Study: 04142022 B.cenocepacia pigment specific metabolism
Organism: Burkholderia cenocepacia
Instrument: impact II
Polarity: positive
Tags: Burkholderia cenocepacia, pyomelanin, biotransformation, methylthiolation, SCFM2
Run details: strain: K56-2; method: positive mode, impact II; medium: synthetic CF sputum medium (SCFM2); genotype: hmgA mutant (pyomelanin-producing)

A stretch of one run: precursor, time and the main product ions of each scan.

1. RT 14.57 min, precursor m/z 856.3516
mass/charge: 281.100, 367.137, 381.152, 385.145, 453.170, 539.210, 853.341, 853.852, 854.347, 856.350
Abundance: 2, 3, 1, 2, 2, 1, 2, 3, 2, 100

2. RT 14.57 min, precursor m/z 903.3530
mass/charge: 303.081, 367.137, 389.118, 475.156, 561.193, 774.296, 860.338, 860.839, 900.845, 903.352
Abundance: 4, 4, 10, 7, 5, 4, 4, 3, 3, 100

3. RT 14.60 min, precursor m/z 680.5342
mass/charge: 350.259, 350.760, 353.266, 354.270, 515.395, 515.897
Abundance: 20, 9, 100, 22, 11, 8

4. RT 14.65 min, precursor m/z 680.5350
mass/charge: 231.143, 350.258, 350.760, 353.266, 354.270, 515.395, 515.897
Abundance: 4, 19, 8, 100, 20, 11, 8

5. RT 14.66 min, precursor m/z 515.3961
mass/charge: 112.028, 131.002, 223.049, 231.143, 295.195, 313.204, 350.258, 350.759, 387.241, 515.396
Abundance: 39, 12, 19, 44, 17, 12, 100, 30, 13, 44

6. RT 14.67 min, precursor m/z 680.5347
mass/charge: 350.259, 350.760, 353.267, 354.270, 515.396, 515.899
Abundance: 21, 9, 100, 21, 11, 8

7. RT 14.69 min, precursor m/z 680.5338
mass/charge: 231.143, 350.258, 350.761, 353.266, 354.270, 515.396, 515.897
Abundance: 5, 20, 8, 100, 20, 15, 8

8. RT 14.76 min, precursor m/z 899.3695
mass/charge: 155.071, 281.101, 367.136, 385.147, 453.173, 761.308, 896.356, 896.872, 897.369, 899.368
Abundance: 2, 1, 1, 1, 1, 1, 2, 2, 2, 100

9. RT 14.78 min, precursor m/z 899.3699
mass/charge: 155.070, 367.137, 385.145, 453.174, 471.183, 539.214, 896.359, 896.864, 897.371, 899.369
Abundance: 1, 2, 2, 1, 1, 1, 2, 3, 2, 100

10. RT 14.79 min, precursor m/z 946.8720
mass/charge: 303.081, 389.120, 475.155, 561.189, 817.314, 903.859, 943.367, 943.863, 944.359, 946.872
Abundance: 4, 8, 6, 4, 6, 5, 5, 5, 6, 100

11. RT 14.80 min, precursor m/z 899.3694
mass/charge: 155.070, 281.101, 367.136, 385.145, 453.172, 471.188, 896.361, 896.863, 897.370, 899.368
Abundance: 2, 1, 2, 2, 2, 1, 2, 3, 2, 100

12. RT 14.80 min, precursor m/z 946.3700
mass/charge: 389.119, 475.154, 561.194, 817.317, 903.853, 943.362, 943.863, 944.362, 944.860, 946.370
Abundance: 6, 6, 5, 6, 5, 7, 7, 8, 5, 100

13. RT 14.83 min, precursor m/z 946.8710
mass/charge: 389.119, 475.154, 774.294, 817.317, 903.352, 903.855, 943.869, 944.365, 944.861, 946.874
Abundance: 7, 6, 5, 5, 6, 6, 5, 9, 7, 100

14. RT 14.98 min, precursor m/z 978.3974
mass/charge: 155.070, 367.137, 385.150, 453.174, 471.184, 539.209, 975.389, 975.892, 976.410, 978.398
Abundance: 1, 1, 1, 1, 1, 1, 2, 2, 2, 100

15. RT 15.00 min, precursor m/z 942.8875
mass/charge: 155.070, 367.135, 381.151, 385.145, 467.186, 939.382, 939.882, 940.384, 942.890
Abundance: 1, 1, 1, 1, 1, 1, 2, 2, 100

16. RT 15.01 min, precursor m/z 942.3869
mass/charge: 155.070, 385.148, 453.175, 539.209, 939.376, 939.881, 940.395, 942.387
Abundance: 2, 1, 1, 1, 2, 2, 2, 100

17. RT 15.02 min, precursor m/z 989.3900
mass/charge: 389.118, 475.155, 561.196, 860.835, 946.370, 986.381, 986.886, 987.378, 987.876, 989.388
Abundance: 4, 4, 3, 4, 4, 7, 6, 9, 7, 100

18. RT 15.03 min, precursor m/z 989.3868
mass/charge: 367.139, 389.119, 475.155, 561.191, 860.836, 986.393, 986.885, 987.381, 987.880, 989.390
Abundance: 4, 4, 5, 4, 4, 7, 6, 11, 8, 100

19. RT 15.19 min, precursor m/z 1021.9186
mass/charge: 155.069, 1018.907, 1021.916
Abundance: 3, 2, 100

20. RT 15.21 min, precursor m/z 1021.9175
mass/charge: 155.069, 453.175, 471.183, 539.209, 557.220, 1018.410, 1018.907, 1019.416, 1019.922, 1021.916
Abundance: 3, 1, 1, 1, 1, 2, 2, 2, 1, 100

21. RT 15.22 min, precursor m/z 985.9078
mass/charge: 155.071, 982.902, 983.398, 985.904
Abundance: 2, 2, 2, 100

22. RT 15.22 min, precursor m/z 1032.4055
mass/charge: 860.340, 903.351, 903.851, 996.396, 996.898, 1029.401, 1029.907, 1030.400, 1030.892, 1032.405
Abundance: 5, 4, 5, 4, 5, 8, 8, 13, 9, 100

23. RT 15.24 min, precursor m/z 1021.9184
mass/charge: 155.070, 367.136, 453.176, 471.185, 539.209, 1018.409, 1018.912, 1019.422, 1019.914, 1021.917
Abundance: 3, 1, 1, 1, 2, 1, 3, 1, 1, 100

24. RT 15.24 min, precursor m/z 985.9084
mass/charge: 69.032, 155.070, 982.901, 983.400, 985.906
Abundance: 1, 2, 3, 2, 100

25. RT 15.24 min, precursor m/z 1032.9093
mass/charge: 475.156, 860.331, 996.395, 996.898, 1029.400, 1029.900, 1030.395, 1030.897, 1031.389, 1032.908
Abundance: 4, 5, 5, 6, 6, 7, 11, 9, 6, 100

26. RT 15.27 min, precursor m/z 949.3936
mass/charge: 155.071, 946.888, 949.394
Abundance: 3, 3, 100

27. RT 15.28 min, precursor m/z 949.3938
mass/charge: 946.890, 947.387, 949.394
Abundance: 3, 2, 100

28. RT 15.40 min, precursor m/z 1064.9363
mass/charge: 155.070, 1061.927, 1062.951, 1064.936
Abundance: 1, 1, 1, 100

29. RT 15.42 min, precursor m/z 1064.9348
mass/charge: 155.070, 453.174, 471.183, 539.205, 1061.929, 1062.446, 1062.939, 1064.935
Abundance: 1, 1, 1, 1, 1, 1, 1, 100

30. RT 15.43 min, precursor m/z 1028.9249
mass/charge: 155.069, 471.182, 1025.916, 1026.427, 1028.924
Abundance: 1, 1, 1, 1, 100

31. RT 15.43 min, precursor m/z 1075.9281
mass/charge: 475.154, 903.851, 946.870, 1039.414, 1039.916, 1072.921, 1073.417, 1073.917, 1074.416, 1075.927
Abundance: 3, 3, 3, 3, 3, 6, 9, 8, 4, 100

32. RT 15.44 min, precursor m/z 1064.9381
mass/charge: 155.070, 453.173, 471.183, 539.210, 1061.425, 1061.932, 1062.430, 1062.937, 1064.935
Abundance: 1, 1, 1, 1, 1, 2, 1, 1, 100

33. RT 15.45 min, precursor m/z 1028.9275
mass/charge: 155.070, 385.147, 453.170, 471.184, 1025.926, 1026.430, 1028.923
Abundance: 1, 1, 1, 1, 1, 1, 100

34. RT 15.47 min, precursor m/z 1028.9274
mass/charge: 69.033, 155.070, 367.137, 453.174, 471.184, 539.209, 1025.928, 1026.429, 1026.932, 1028.926
Abundance: 1, 2, 1, 1, 1, 1, 1, 1, 1, 100

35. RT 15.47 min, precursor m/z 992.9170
mass/charge: 155.070, 992.915
Abundance: 1, 100

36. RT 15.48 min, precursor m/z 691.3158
mass/charge: 281.101, 367.138, 691.312
Abundance: 7, 4, 100

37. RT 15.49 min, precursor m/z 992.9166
mass/charge: 155.071, 992.914
Abundance: 1, 100

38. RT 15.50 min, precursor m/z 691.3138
mass/charge: 281.100, 367.134, 691.311
Abundance: 7, 4, 100

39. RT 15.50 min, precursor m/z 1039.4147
mass/charge: 155.070, 910.354, 996.400, 1003.405, 1003.907, 1036.408, 1036.913, 1037.404, 1037.906, 1039.415
Abundance: 6, 4, 5, 5, 6, 5, 7, 11, 10, 100

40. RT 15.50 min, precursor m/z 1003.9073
mass/charge: 155.071, 241.107, 1001.404, 1003.906
Abundance: 20, 4, 5, 100

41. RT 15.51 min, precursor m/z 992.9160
mass/charge: 155.072, 992.914
Abundance: 1, 100

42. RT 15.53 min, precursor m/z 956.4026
mass/charge: 956.402
Abundance: 100

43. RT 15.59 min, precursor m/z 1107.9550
mass/charge: 155.070, 1104.958, 1107.955
Abundance: 1, 1, 100

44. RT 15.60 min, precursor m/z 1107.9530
mass/charge: 155.070, 1104.952, 1107.955
Abundance: 2, 1, 100

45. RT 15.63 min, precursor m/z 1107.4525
mass/charge: 155.070, 1104.954, 1107.452
Abundance: 1, 2, 100

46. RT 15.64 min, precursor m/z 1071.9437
mass/charge: 155.070, 433.377, 1071.943
Abundance: 2, 2, 100

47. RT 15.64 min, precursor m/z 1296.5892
mass/charge: 659.287, 660.291, 661.292, 977.434, 977.937, 978.438, 978.941, 1296.586
Abundance: 100, 37, 8, 22, 24, 12, 6, 76

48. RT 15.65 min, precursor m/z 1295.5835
mass/charge: 659.286, 660.290, 661.295, 977.433, 977.936, 978.437, 978.937, 1295.581
Abundance: 100, 32, 6, 15, 16, 10, 4, 56

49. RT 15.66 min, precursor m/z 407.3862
mass/charge: 295.262, 351.322, 352.326, 407.385
Abundance: 13, 23, 5, 100

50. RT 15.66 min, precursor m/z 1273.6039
mass/charge: 581.242, 582.246, 637.304, 638.308, 639.309, 1273.600
Abundance: 38, 11, 100, 31, 6, 65

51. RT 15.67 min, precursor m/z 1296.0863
mass/charge: 659.286, 660.290, 661.293, 977.434, 977.935, 978.439, 1296.084
Abundance: 100, 37, 7, 14, 14, 8, 27

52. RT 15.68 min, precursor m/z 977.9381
mass/charge: 659.286, 660.290, 661.291, 977.935
Abundance: 100, 35, 9, 86

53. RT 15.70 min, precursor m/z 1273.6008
mass/charge: 581.241, 637.305, 638.308, 639.310, 1273.600
Abundance: 13, 100, 34, 6, 61

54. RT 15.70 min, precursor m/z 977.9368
mass/charge: 659.286, 660.289, 661.292, 977.936
Abundance: 100, 37, 8, 86

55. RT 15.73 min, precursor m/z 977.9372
mass/charge: 659.287, 660.289, 661.294, 977.936
Abundance: 100, 35, 7, 87

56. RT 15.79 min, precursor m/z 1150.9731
mass/charge: 155.070, 1147.979, 1148.480, 1150.973
Abundance: 1, 1, 1, 100

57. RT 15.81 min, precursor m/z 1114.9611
mass/charge: 155.072, 1111.453, 1111.962, 1112.467, 1114.961
Abundance: 1, 1, 1, 1, 100

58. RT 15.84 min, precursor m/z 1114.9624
mass/charge: 155.070, 1112.474, 1112.986, 1114.962
Abundance: 1, 1, 1, 100

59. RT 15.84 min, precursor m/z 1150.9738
mass/charge: 155.070, 1150.973
Abundance: 1, 100

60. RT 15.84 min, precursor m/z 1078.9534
mass/charge: 155.070, 1078.952
Abundance: 1, 100

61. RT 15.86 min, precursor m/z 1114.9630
mass/charge: 155.071, 1114.963
Abundance: 1, 100

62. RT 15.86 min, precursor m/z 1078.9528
mass/charge: 1078.449, 1078.950, 1079.452
Abundance: 91, 100, 66

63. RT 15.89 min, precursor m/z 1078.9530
mass/charge: 1078.449, 1078.951, 1079.452
Abundance: 95, 100, 65

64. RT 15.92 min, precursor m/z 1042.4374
mass/charge: 1042.439
Abundance: 100

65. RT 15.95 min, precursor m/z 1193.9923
mass/charge: 1193.487, 1193.991, 1194.491
Abundance: 81, 100, 64

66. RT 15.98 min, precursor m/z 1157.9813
mass/charge: 1157.478, 1157.979, 1158.480
Abundance: 87, 100, 69

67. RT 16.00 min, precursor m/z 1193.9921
mass/charge: 1193.488, 1193.990, 1194.492
Abundance: 83, 100, 68

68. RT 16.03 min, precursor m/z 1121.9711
mass/charge: 155.070, 1121.969
Abundance: 1, 100

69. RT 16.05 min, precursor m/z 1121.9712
mass/charge: 155.070, 1121.970
Abundance: 1, 100

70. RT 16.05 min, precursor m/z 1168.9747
mass/charge: 1132.461, 1132.957, 1133.964, 1166.456, 1166.959, 1167.454, 1168.971
Abundance: 8, 11, 6, 18, 16, 11, 100

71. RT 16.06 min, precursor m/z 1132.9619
mass/charge: 155.070, 1129.960, 1130.447, 1130.953, 1132.960
Abundance: 10, 5, 6, 5, 100

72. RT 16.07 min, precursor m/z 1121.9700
mass/charge: 1121.467, 1121.969
Abundance: 87, 100

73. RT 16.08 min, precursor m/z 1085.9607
mass/charge: 1085.456, 1085.958, 1086.459
Abundance: 93, 100, 69

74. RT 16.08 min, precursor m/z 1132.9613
mass/charge: 155.070, 241.107, 1129.958, 1130.454, 1132.960
Abundance: 7, 4, 5, 8, 100

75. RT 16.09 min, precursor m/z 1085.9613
mass/charge: 1085.457, 1085.958, 1086.461
Abundance: 88, 100, 62

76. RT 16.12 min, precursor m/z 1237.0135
mass/charge: 1236.510, 1237.012, 1237.513
Abundance: 77, 100, 69

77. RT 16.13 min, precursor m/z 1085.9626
mass/charge: 1085.458, 1085.959, 1086.460
Abundance: 95, 100, 67

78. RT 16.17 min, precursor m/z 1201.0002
mass/charge: 1200.496, 1200.999
Abundance: 82, 100

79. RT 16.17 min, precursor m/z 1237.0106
mass/charge: 1236.506, 1237.007, 1237.509
Abundance: 83, 100, 70

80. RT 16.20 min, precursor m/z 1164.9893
mass/charge: 1164.487, 1164.989
Abundance: 81, 100

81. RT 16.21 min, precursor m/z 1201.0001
mass/charge: 1200.498, 1201.000
Abundance: 77, 100

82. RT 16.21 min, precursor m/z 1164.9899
mass/charge: 1164.486, 1164.988
Abundance: 83, 100

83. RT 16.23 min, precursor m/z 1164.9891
mass/charge: 1164.486, 1164.988, 1165.488
Abundance: 83, 100, 66

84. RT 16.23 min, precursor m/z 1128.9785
mass/charge: 1128.474, 1128.976, 1129.478
Abundance: 89, 100, 71

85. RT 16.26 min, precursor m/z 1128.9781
mass/charge: 1128.475, 1128.976, 1129.478
Abundance: 82, 100, 68

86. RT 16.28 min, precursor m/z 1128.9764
mass/charge: 1128.475, 1128.977
Abundance: 82, 100

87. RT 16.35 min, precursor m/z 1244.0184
mass/charge: 1243.516, 1244.019
Abundance: 85, 100

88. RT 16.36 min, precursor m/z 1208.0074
mass/charge: 1207.502, 1208.005, 1208.507
Abundance: 82, 100, 67

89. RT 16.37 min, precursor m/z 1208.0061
mass/charge: 1207.505, 1208.007
Abundance: 73, 100

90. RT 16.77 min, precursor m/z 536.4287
mass/charge: 277.215, 291.229, 324.227, 347.292, 415.357, 416.360, 419.351, 489.427, 490.433, 536.428
Abundance: 10, 10, 11, 13, 10, 11, 15, 35, 12, 100

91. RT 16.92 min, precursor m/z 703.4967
mass/charge: 184.073, 301.138, 703.494
Abundance: 11, 5, 100

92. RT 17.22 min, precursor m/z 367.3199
mass/charge: 198.135, 254.197, 310.260, 311.265, 367.319
Abundance: 6, 19, 37, 7, 100

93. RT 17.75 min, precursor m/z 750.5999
mass/charge: 301.140, 413.266, 414.270
Abundance: 14, 100, 23

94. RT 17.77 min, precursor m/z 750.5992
mass/charge: 301.141, 413.266, 414.270
Abundance: 14, 100, 23

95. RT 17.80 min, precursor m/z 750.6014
mass/charge: 301.142, 413.266, 414.269
Abundance: 12, 100, 22

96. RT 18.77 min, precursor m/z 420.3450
mass/charge: 114.091, 122.057, 149.023, 420.344
Abundance: 4, 20, 17, 100

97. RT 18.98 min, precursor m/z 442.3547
mass/charge: 91.054, 92.058, 350.291, 442.353
Abundance: 100, 7, 9, 47

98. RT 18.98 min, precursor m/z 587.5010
mass/charge: 587.413, 587.499
Abundance: 7, 100

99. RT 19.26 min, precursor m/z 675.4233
mass/charge: 200.952, 327.229, 673.452, 673.502, 675.422
Abundance: 4, 3, 4, 8, 100

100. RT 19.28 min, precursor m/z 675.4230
mass/charge: 200.953, 673.502, 675.423
Abundance: 1, 5, 100

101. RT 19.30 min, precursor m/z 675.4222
mass/charge: 200.952, 673.450, 673.500, 675.421
Abundance: 2, 2, 3, 100

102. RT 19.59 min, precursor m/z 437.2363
mass/charge: 139.087, 437.235
Abundance: 5, 100

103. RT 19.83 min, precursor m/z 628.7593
mass/charge: 628.758, 629.091
Abundance: 100, 93

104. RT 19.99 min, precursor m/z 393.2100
mass/charge: 172.169, 200.201, 393.211
Abundance: 5, 5, 100

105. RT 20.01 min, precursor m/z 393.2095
mass/charge: 144.139, 172.169, 393.210
Abundance: 5, 4, 100

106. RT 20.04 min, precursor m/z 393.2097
mass/charge: 144.138, 393.209
Abundance: 5, 100

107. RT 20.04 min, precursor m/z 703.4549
mass/charge: 226.951, 703.454
Abundance: 4, 100

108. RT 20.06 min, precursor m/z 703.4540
mass/charge: 226.953, 703.455
Abundance: 3, 100

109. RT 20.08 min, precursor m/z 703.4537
mass/charge: 226.951, 703.453
Abundance: 2, 100

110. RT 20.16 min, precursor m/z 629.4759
mass/charge: 317.208, 627.322, 629.473
Abundance: 16, 5, 100

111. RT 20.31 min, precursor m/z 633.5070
mass/charge: 313.273, 321.240, 631.489, 633.505
Abundance: 3, 5, 15, 100

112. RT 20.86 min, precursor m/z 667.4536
mass/charge: 115.087, 667.452
Abundance: 5, 100

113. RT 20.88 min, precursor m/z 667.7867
mass/charge: 115.087, 667.786
Abundance: 5, 100

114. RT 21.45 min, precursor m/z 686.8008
mass/charge: 617.512, 684.585, 686.798
Abundance: 6, 7, 100

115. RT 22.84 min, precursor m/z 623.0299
mass/charge: 393.971, 413.977, 477.991, 540.004, 623.028
Abundance: 52, 44, 63, 84, 100

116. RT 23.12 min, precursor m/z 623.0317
mass/charge: 289.943, 331.955, 393.969, 415.974, 455.986, 475.994, 477.990, 540.006, 558.017, 623.032
Abundance: 18, 21, 30, 17, 24, 34, 29, 77, 27, 100

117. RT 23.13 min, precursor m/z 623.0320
mass/charge: 331.954, 351.960, 393.971, 413.977, 455.986, 475.993, 477.988, 540.007, 558.016, 623.032
Abundance: 20, 14, 36, 22, 26, 28, 35, 64, 22, 100

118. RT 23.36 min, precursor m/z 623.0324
mass/charge: 289.944, 331.954, 393.971, 413.977, 455.987, 475.992, 477.990, 540.006, 558.018, 623.030
Abundance: 21, 30, 40, 33, 25, 30, 50, 75, 28, 100
